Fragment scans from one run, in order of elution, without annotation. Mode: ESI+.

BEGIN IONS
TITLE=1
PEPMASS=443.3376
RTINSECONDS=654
441.321 133
443.338 999
END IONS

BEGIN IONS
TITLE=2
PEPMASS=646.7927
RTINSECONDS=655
117.092 568
155.080 582
174.074 999
175.132 575
232.117 616
313.199 511
337.102 779
371.243 563
380.248 530
389.254 909
409.269 701
438.292 699
447.296 798
467.305 547
496.331 561
505.335 632
563.379 703
621.418 750
END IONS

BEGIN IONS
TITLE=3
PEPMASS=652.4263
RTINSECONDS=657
174.074 71
175.135 63
233.181 43
337.108 752
338.111 133
447.295 77
505.299 49
505.345 79
539.284 45
621.426 92
648.447 119
648.778 950
649.114 999
649.447 481
649.778 170
650.126 46
END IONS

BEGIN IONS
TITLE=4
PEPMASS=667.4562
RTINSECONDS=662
155.080 37
175.093 34
175.132 31
232.110 29
233.116 37
261.134 41
409.269 40
429.282 29
438.289 32
438.787 31
447.284 35
467.310 35
496.331 43
505.336 28
563.370 43
621.429 39
664.472 55
667.454 999
END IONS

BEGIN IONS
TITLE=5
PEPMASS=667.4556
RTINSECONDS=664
117.092 22
191.023 19
261.131 22
380.241 24
389.252 41
409.267 27
438.293 29
438.791 32
447.298 68
467.308 27
496.322 22
505.340 26
525.358 30
563.384 25
583.389 20
621.428 32
664.467 34
667.456 999
END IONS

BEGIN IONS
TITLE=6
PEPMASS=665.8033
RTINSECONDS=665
117.092 514
174.076 358
175.134 461
232.115 378
380.246 550
389.253 683
409.264 360
438.289 703
438.796 417
447.297 461
448.294 360
467.314 739
496.835 358
505.339 585
525.357 319
563.378 476
621.419 759
663.471 999
END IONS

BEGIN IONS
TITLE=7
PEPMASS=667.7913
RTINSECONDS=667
117.092 17
174.073 19
261.136 16
290.160 16
313.198 18
342.222 16
389.251 40
409.267 46
409.774 22
438.287 34
438.791 24
447.294 37
467.311 25
496.329 22
505.337 36
563.383 26
621.422 28
667.792 999
END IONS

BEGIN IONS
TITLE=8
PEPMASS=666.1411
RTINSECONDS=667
175.135 504
203.094 513
232.116 947
261.134 487
313.206 466
380.250 584
389.254 964
409.275 539
409.770 452
438.292 490
447.298 999
467.305 668
505.335 674
525.351 440
525.857 400
563.380 501
621.420 795
663.463 685
END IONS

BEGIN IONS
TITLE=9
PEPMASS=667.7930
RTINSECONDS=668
117.092 21
174.070 18
175.135 21
232.114 16
380.251 40
389.255 35
409.268 37
438.289 28
447.292 58
467.309 29
467.816 24
496.336 27
505.337 36
525.350 20
563.379 41
564.380 17
621.425 38
667.790 999
END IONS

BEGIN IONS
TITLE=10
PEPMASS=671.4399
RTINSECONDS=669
155.080 24
203.095 23
251.060 28
307.104 27
423.188 30
447.308 22
505.335 37
563.400 24
621.417 24
667.465 57
667.792 827
668.126 999
668.242 29
668.463 619
668.618 21
668.794 251
669.123 96
669.465 33
END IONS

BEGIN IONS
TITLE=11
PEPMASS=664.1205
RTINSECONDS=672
232.118 348
313.199 362
380.250 811
380.751 421
389.254 824
409.267 711
409.772 428
438.289 863
438.790 650
439.297 349
447.297 999
467.311 748
467.809 507
496.333 614
496.836 581
505.336 439
563.376 448
621.420 380
END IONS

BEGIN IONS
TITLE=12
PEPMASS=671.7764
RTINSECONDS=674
203.095 39
232.115 37
249.067 37
261.137 36
389.257 28
447.294 51
505.333 33
563.377 59
564.376 29
621.408 32
622.425 34
655.370 36
667.789 144
668.125 999
668.458 546
668.795 421
669.128 129
669.449 43
END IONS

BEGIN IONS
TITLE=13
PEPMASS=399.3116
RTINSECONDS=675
115.965 64
116.974 107
133.976 49
147.121 75
248.074 137
264.101 67
344.665 52
352.680 384
353.185 178
353.684 69
399.310 999
END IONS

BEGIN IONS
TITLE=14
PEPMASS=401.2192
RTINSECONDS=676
115.964 86
116.973 76
147.120 118
191.146 203
248.075 175
250.070 107
264.102 158
266.096 112
271.113 117
324.651 192
325.149 79
344.666 192
352.681 687
353.183 269
353.680 350
354.183 160
354.675 115
399.312 999
END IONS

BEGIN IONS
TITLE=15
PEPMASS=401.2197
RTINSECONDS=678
115.965 110
117.960 51
131.978 60
191.146 75
208.042 52
248.072 68
325.154 43
352.680 220
353.187 128
353.683 106
354.174 54
399.311 999
END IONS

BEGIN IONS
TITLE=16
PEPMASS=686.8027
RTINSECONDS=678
174.073 95
389.253 55
409.270 77
438.291 95
438.794 60
447.298 100
505.336 59
563.378 80
621.421 51
679.465 52
686.799 999
END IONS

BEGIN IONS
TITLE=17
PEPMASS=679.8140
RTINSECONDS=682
337.106 194
338.107 122
365.138 999
366.138 221
380.248 150
389.257 149
409.272 156
438.284 161
447.294 216
467.311 261
467.811 148
496.332 242
496.831 142
525.354 295
563.381 135
621.422 158
676.789 181
677.445 148
END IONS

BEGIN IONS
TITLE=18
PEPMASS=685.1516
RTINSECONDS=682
174.075 295
186.124 363
232.118 333
351.227 363
380.248 309
389.255 595
409.270 999
438.291 800
438.796 429
447.297 966
467.305 606
496.343 440
505.337 639
525.357 328
554.382 341
563.379 587
621.431 546
679.463 732
END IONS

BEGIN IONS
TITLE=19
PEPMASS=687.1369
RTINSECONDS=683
117.092 32
186.124 19
351.227 29
371.240 26
380.250 23
389.253 25
409.271 54
438.294 28
447.298 52
467.309 44
467.814 39
496.332 30
496.832 22
505.339 28
563.379 24
621.420 40
679.459 41
687.138 999
END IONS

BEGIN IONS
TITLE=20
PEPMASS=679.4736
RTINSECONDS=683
186.127 187
313.200 153
337.106 475
338.110 181
365.138 999
366.140 204
380.250 170
389.252 219
409.268 261
409.773 154
438.290 373
447.299 307
467.311 366
496.334 188
496.836 145
505.334 178
525.353 188
677.415 178
END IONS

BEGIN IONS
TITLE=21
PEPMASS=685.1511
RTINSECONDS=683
117.093 888
174.071 505
186.124 389
233.175 551
380.249 584
389.253 994
409.271 806
438.291 968
447.292 858
467.308 821
467.807 417
496.323 608
505.335 999
525.352 502
525.850 391
563.378 587
621.422 994
679.460 955
END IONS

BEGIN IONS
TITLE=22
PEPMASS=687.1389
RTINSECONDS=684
117.092 32
174.074 23
186.128 28
313.199 22
380.245 24
389.253 36
409.268 37
438.289 54
447.294 53
467.308 51
496.332 23
496.833 33
505.332 44
525.354 47
563.377 45
621.417 42
679.462 42
687.138 999
END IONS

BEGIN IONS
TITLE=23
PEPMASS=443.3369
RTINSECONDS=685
441.313 65
443.337 999
END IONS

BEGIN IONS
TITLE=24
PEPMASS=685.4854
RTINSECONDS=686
175.136 416
186.128 345
380.243 431
380.754 358
389.254 727
409.266 790
438.292 682
438.790 358
447.297 999
467.308 855
467.819 372
496.331 429
496.834 414
505.338 888
525.351 779
563.380 545
621.420 795
679.463 663
END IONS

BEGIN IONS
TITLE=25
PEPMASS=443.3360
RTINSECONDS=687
315.091 44
389.171 43
441.324 72
443.336 999
END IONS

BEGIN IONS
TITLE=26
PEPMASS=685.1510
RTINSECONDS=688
175.135 413
186.127 375
351.228 341
380.249 621
389.253 416
409.269 999
409.770 361
438.288 853
438.793 483
447.293 736
467.311 766
496.332 509
496.832 539
505.332 626
525.354 464
563.381 450
621.419 701
679.460 771
END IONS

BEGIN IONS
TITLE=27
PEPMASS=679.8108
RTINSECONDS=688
117.091 255
337.105 458
351.226 251
365.139 999
366.141 224
380.245 452
389.250 326
409.265 370
438.292 430
438.792 467
447.299 564
467.310 403
467.813 297
496.336 313
505.336 371
525.354 306
563.379 386
621.418 258
END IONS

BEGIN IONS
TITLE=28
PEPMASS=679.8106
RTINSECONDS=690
117.092 259
157.123 265
175.134 302
186.125 279
337.108 486
351.227 286
365.141 999
380.249 320
389.254 405
409.272 362
409.771 296
438.291 531
438.792 347
447.293 386
467.311 474
496.331 412
505.341 371
525.354 344
END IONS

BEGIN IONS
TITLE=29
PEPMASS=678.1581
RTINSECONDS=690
117.092 160
157.122 173
337.106 455
351.226 194
365.138 999
380.249 279
389.250 240
409.270 405
409.772 239
438.290 297
438.795 178
447.294 277
467.313 359
467.811 163
496.331 293
496.831 158
525.356 220
621.422 178
END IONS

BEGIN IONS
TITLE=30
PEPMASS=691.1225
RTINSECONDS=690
99.083 20
174.075 27
203.092 23
249.062 23
289.097 25
307.111 19
365.150 21
367.136 23
563.379 23
621.419 28
679.449 28
686.797 22
687.137 209
687.472 999
687.809 752
688.142 330
688.475 105
688.808 45
END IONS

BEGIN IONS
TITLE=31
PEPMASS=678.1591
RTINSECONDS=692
175.134 164
186.129 120
337.107 429
351.227 168
365.138 999
366.140 164
380.248 233
389.253 206
409.271 306
409.774 119
438.288 463
438.793 265
447.295 281
467.311 290
467.812 276
496.331 394
496.833 214
505.338 152
END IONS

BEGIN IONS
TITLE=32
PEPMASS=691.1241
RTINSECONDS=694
249.068 32
307.106 28
365.154 23
389.256 25
539.270 27
679.463 55
687.136 169
687.247 21
687.472 999
687.808 823
688.143 360
688.482 91
688.806 49
END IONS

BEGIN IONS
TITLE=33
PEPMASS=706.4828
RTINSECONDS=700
342.222 28
365.137 467
366.147 94
371.239 37
380.250 35
389.249 33
409.270 42
438.288 87
447.301 46
467.311 65
467.809 31
496.340 40
505.336 33
525.354 27
525.848 30
679.463 35
680.462 29
706.482 999
END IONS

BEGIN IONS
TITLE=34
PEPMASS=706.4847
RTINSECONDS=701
157.125 25
232.112 22
313.196 34
365.138 295
366.138 64
380.252 40
389.246 40
409.274 30
438.291 53
447.296 37
467.311 37
496.331 26
505.338 42
525.354 41
554.368 35
563.380 45
679.460 48
706.485 999
END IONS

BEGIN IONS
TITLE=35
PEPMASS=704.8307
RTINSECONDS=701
117.092 164
313.201 146
365.138 999
366.141 141
380.247 123
389.247 172
409.266 204
438.291 401
438.794 142
447.295 219
467.309 104
496.331 142
505.324 94
525.348 144
554.374 104
563.372 109
621.417 93
679.455 178
END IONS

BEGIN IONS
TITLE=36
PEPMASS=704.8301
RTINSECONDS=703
117.091 178
331.210 94
342.219 91
365.136 999
366.142 131
380.251 111
380.750 123
389.255 122
409.266 214
438.290 260
438.791 164
447.298 166
467.312 228
496.331 256
505.340 138
563.377 110
621.417 172
679.462 200
END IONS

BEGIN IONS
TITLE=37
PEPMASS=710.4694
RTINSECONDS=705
203.095 18
365.137 236
366.144 102
367.142 21
423.194 15
679.457 18
680.476 15
706.105 14
706.149 29
706.483 179
706.709 16
706.821 999
707.153 525
707.489 259
707.553 24
707.822 64
708.162 20
708.498 16
END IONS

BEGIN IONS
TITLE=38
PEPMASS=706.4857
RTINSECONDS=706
175.133 19
215.148 25
365.138 96
380.246 32
389.252 20
409.269 38
438.290 38
438.793 25
447.296 47
467.311 38
467.813 19
496.332 36
505.341 23
554.369 26
563.379 32
621.418 35
679.464 27
706.485 999
END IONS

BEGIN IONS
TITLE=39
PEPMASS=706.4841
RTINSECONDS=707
117.092 21
186.126 18
365.139 78
380.251 30
389.254 27
409.267 45
438.289 35
447.298 42
467.310 51
467.813 26
496.332 30
496.836 21
505.335 24
525.355 26
563.379 31
621.418 23
679.461 34
706.485 999
END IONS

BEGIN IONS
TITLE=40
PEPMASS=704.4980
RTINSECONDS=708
117.091 449
186.128 242
351.229 235
365.138 999
380.246 324
389.253 517
409.269 692
409.769 331
438.291 475
447.294 521
467.312 534
496.330 338
505.334 429
525.350 320
554.876 266
563.381 248
621.418 329
679.464 498
END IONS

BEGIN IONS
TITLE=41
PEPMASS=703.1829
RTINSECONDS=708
117.093 368
365.140 565
380.246 609
389.250 469
409.269 732
409.770 579
438.291 747
438.790 442
447.292 582
467.313 999
467.814 584
496.331 534
505.341 370
525.352 561
554.875 416
563.376 478
621.420 595
679.456 719
END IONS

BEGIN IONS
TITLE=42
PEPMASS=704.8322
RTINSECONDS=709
117.092 239
351.226 199
365.137 999
380.246 230
389.256 344
409.267 656
438.288 584
438.790 239
447.294 390
467.312 398
467.814 227
496.332 380
505.340 329
525.354 256
525.850 206
563.375 324
621.422 391
679.461 288
END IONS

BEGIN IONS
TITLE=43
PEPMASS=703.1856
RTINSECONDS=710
117.093 543
365.140 818
380.251 399
389.253 788
409.269 852
409.769 678
438.287 999
438.793 518
447.297 725
467.308 781
467.815 489
496.329 490
496.832 647
505.336 792
525.348 746
563.378 677
621.426 467
679.464 605
END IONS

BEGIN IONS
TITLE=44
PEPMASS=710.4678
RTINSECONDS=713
365.139 165
366.143 55
367.148 11
621.428 13
706.157 23
706.486 150
706.725 13
706.818 999
707.153 609
707.293 17
707.486 282
707.597 14
707.680 11
707.824 72
708.148 27
END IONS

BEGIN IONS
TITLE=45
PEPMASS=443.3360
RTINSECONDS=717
259.039 79
333.109 73
389.173 50
399.234 40
441.322 86
443.336 999
END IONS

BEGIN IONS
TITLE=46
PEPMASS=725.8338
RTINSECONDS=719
371.246 31
380.246 33
409.269 30
409.772 29
438.291 51
467.306 28
496.325 25
554.874 38
621.424 33
679.461 29
725.833 999
END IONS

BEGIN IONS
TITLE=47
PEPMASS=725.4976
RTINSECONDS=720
157.105 40
175.131 25
186.127 37
351.220 36
371.252 27
409.268 44
438.788 38
467.313 25
468.310 29
496.337 35
505.335 34
525.355 30
563.385 29
621.425 30
679.456 23
725.495 999
END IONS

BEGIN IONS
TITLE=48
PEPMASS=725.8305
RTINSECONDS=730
164.922 15
226.952 11
312.850 11
320.867 14
388.852 14
409.270 12
447.296 11
496.330 11
525.353 12
540.465 17
541.479 17
664.467 12
665.465 10
706.145 9
706.473 16
706.818 10
723.544 14
725.831 999
END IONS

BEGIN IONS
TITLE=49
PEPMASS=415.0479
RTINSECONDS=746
105.034 324
106.039 34
149.061 999
150.065 90
150.984 123
168.996 43
177.001 31
194.972 30
195.011 81
212.986 121
220.991 29
230.998 50
239.001 172
240.005 32
257.009 34
265.018 57
283.026 302
284.030 35
END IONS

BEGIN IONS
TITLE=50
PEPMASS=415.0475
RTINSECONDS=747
105.034 356
106.037 25
149.061 999
150.064 101
150.986 141
168.994 41
177.001 25
194.974 27
195.010 115
212.984 115
230.995 42
239.001 174
257.013 39
265.017 53
281.035 23
283.028 267
284.031 47
369.040 31
END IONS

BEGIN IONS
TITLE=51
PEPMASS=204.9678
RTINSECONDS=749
77.039 91
95.050 240
102.950 61
105.035 999
106.038 62
131.976 83
132.961 55
141.959 52
148.990 77
150.986 615
151.995 51
168.996 276
179.877 51
197.016 78
199.944 56
200.988 83
END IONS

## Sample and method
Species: Homo sapiens
Instrument: maXis
Preparation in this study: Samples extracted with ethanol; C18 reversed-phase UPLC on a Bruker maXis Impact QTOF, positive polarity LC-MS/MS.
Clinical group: healthy late preterm infant
Method: C18 RP-UPLC maXis Impact positive mode
Material: skin swab
